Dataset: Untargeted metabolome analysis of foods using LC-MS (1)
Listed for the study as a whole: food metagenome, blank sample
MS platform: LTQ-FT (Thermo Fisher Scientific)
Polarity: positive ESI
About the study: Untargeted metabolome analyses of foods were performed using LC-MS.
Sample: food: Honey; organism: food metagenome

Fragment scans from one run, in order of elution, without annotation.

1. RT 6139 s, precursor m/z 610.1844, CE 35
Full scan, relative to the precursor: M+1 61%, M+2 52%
220.8944:8 267.1254:15 268.0686:7 281.1191:5 282.2364:8 355.0675:100 356.0586:78 371.0030:5 577.7390:6 593.7111:8

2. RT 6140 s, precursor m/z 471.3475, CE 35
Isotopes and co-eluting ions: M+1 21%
219.2682:4 387.4654:4 397.3043:7 407.3029:6 425.3445:23 429.5139:4 435.4198:82 441.2339:8 453.2882:100 454.2226:9

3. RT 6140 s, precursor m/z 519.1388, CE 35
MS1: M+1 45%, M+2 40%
180.1053:23 193.9065:70 223.1204:20 280.9213:25 296.8899:37 323.2408:30 329.1049:23 500.8695:100 501.4832:77 502.9496:62

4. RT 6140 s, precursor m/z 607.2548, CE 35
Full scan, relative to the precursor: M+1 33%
519.4158:34 520.3752:4 547.3304:98 548.5231:29 575.3932:7 579.3744:100 580.2626:24 588.4852:5 589.5214:9 591.3276:4

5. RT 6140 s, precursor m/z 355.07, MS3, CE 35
267.0957:100 269.1156:3 284.9523:7 339.1174:5

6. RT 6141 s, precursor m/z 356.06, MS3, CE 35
266.9593:40 267.9575:100 270.1698:6 284.8587:17 285.8276:13 308.1124:3 308.9782:4 339.3304:2 353.4470:6

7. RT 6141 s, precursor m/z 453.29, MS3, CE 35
165.0445:41 192.9103:87 245.0106:34 269.3143:22 295.5742:36 377.7750:29 379.6035:51 381.6240:63 407.5072:100 435.4300:96

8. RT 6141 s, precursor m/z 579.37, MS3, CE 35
519.4195:100 520.4501:33 547.2599:6 551.3596:4 552.2048:3

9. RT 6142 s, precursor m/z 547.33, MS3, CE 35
447.5062:36 474.2629:26 475.3574:100 476.4514:17 490.4144:27 491.2690:20 492.2431:10 503.4254:18 519.3466:25 520.5862:14

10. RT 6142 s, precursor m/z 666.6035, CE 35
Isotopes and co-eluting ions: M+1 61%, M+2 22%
271.1674:46 310.3328:37 311.1800:41 438.6718:34 447.1701:69 493.3160:56 596.5350:64 599.6011:25 648.5001:100 649.8861:56

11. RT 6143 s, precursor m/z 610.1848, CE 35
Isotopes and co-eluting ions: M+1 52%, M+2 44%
267.1306:31 268.1037:14 280.9784:10 339.2413:7 355.0737:100 356.0807:81 370.8595:8 578.1129:7 592.3748:8 593.8072:8

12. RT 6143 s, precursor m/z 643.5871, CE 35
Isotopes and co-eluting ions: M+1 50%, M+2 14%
261.1435:51 296.1873:34 346.1567:23 372.2226:34 390.4340:42 573.2927:100 597.1805:36 609.0759:62 625.3497:88 626.2225:46
